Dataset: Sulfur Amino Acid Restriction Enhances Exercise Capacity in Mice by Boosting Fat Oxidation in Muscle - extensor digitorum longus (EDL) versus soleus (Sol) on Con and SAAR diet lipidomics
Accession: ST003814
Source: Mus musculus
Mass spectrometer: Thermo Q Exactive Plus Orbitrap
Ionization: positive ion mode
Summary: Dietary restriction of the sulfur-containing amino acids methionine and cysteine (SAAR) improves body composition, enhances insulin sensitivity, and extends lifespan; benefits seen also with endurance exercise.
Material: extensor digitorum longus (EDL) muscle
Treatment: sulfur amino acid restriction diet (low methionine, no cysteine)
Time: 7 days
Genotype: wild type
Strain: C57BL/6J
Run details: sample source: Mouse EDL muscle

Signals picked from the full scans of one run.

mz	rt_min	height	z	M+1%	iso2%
284.331	13.28	8.4e4	-	-	-
886.796	13.28	8.1e4	-	-	-
838.557	13.28	7.6e4	-	-	-
813.497	13.28	7.6e4	-	-	-
638.607	13.28	6.8e4	-	-	-
867.585	13.28	6.4e4	-	-	-
718.671	13.28	6.3e4	-	-	-
686.202	13.30	1.2e5	-	-	-
759.563	13.30	8.5e4	-	-	-
427.378	13.30	7.4e4	-	-	-
397.349	13.30	7.0e4	-	-	-
420.276	13.32	8.5e4	-	-	-
445.119	13.35	8.0e4	-	-	-
696.698	13.35	7.0e4	-	-	-
766.553	13.35	6.4e4	-	-	-
691.978	13.35	5.0e4	-	-	-
878.569	13.37	2.2e5	1	60	-
679.449	13.37	2.0e5	1	56	-
462.146	13.37	1.3e5	-	-	-
814.535	13.37	1.1e5	-	-	-
752.536	13.37	6.8e4	-	-	-
631.575	13.37	6.6e4	-	-	-
708.696	13.37	5.2e4	-	-	-
760.201	13.39	1.1e5	-	-	-
806.470	13.39	1.1e5	-	-	-
998.289	13.42	2.7e5	1	64	-
714.505	13.42	1.9e5	1	49	-
385.349	13.42	9.4e4	-	-	-
322.318	13.42	5.0e4	-	-	-
738.507	13.44	2.2e5	1	44	-
937.528	13.44	1.2e5	-	-	-
476.321	13.44	7.4e4	-	-	-
666.602	13.47	1.4e5	-	-	-
790.588	13.47	7.1e4	-	-	-
910.510	13.47	6.7e4	-	-	-
781.458	13.47	5.6e4	-	-	-
644.494	13.47	5.5e4	-	-	-
750.745	13.47	5.3e4	-	-	-
362.217	13.47	4.9e4	-	-	-
546.451	13.49	2.4e5	1	33	-
469.328	13.49	1.6e5	-	-	-
569.384	13.49	1.1e5	-	-	-
888.775	13.49	9.5e4	-	-	-
875.763	13.49	9.0e4	-	-	-
307.190	13.49	7.6e4	-	-	-
736.729	13.49	6.8e4	-	-	-
640.586	13.49	5.8e4	-	-	-
533.884	13.49	5.7e4	-	-	-
610.184	13.49	5.2e4	-	-	-
762.699	13.49	4.8e4	-	-	-
534.451	13.51	2.1e5	1	40	-
847.732	13.51	2.0e5	-	-	-
520.436	13.51	1.8e5	1	34	-
647.422	13.51	1.7e5	1	48	-
832.712	13.51	1.6e5	-	-	-
538.556	13.51	1.3e5	-	-	-
489.441	13.51	1.3e5	-	-	-
521.529	13.51	1.3e5	-	-	-
700.234	13.51	1.1e5	-	-	-
785.680	13.51	9.6e4	-	-	-
725.100	13.51	8.5e4	-	-	-
548.467	13.51	7.9e4	-	-	-
840.776	13.51	7.1e4	-	-	-
650.004	13.51	6.4e4	-	-	-
826.758	13.51	6.2e4	-	-	-
770.734	13.51	6.1e4	-	-	-
778.722	13.54	1.6e5	-	-	-
711.639	13.54	1.6e5	1	45	-
812.493	13.54	1.2e5	1	52	55
527.319	13.54	9.5e4	-	-	-
547.403	13.54	8.0e4	-	-	-
680.480	13.54	6.3e4	-	-	-
839.512	13.56	2.3e5	1	50	-
679.670	13.56	1.5e5	1	42	-
649.402	13.56	1.2e5	-	-	-
790.558	13.56	1.1e5	1	53	-
755.037	13.56	7.5e4	-	-	-
461.362	13.56	6.3e4	-	-	-
762.557	13.56	5.9e4	-	-	-
862.751	13.56	5.7e4	-	-	-
266.255	13.56	5.2e4	-	-	-
372.346	13.56	4.3e4	-	-	-
770.509	13.58	1.0e5	-	-	-
733.665	13.58	8.9e4	-	-	-
736.542	13.58	8.1e4	-	-	-
478.280	13.58	7.2e4	-	-	-
858.504	13.58	7.2e4	-	-	-
727.711	13.58	6.1e4	-	-	-
848.734	13.58	5.8e4	-	-	-
840.550	13.58	5.6e4	-	-	-
904.692	13.58	5.6e4	-	-	-
382.170	13.58	4.9e4	-	-	-
492.395	13.58	4.7e4	-	-	-
462.306	13.58	4.3e4	-	-	-
717.590	13.61	3.1e5	1	44	-
836.521	13.61	3.0e5	1	50	-
880.584	13.61	2.1e5	1	58	-
874.760	13.61	1.2e5	-	-	-
728.666	13.61	1.0e5	-	-	-
726.611	13.61	6.7e4	-	-	-
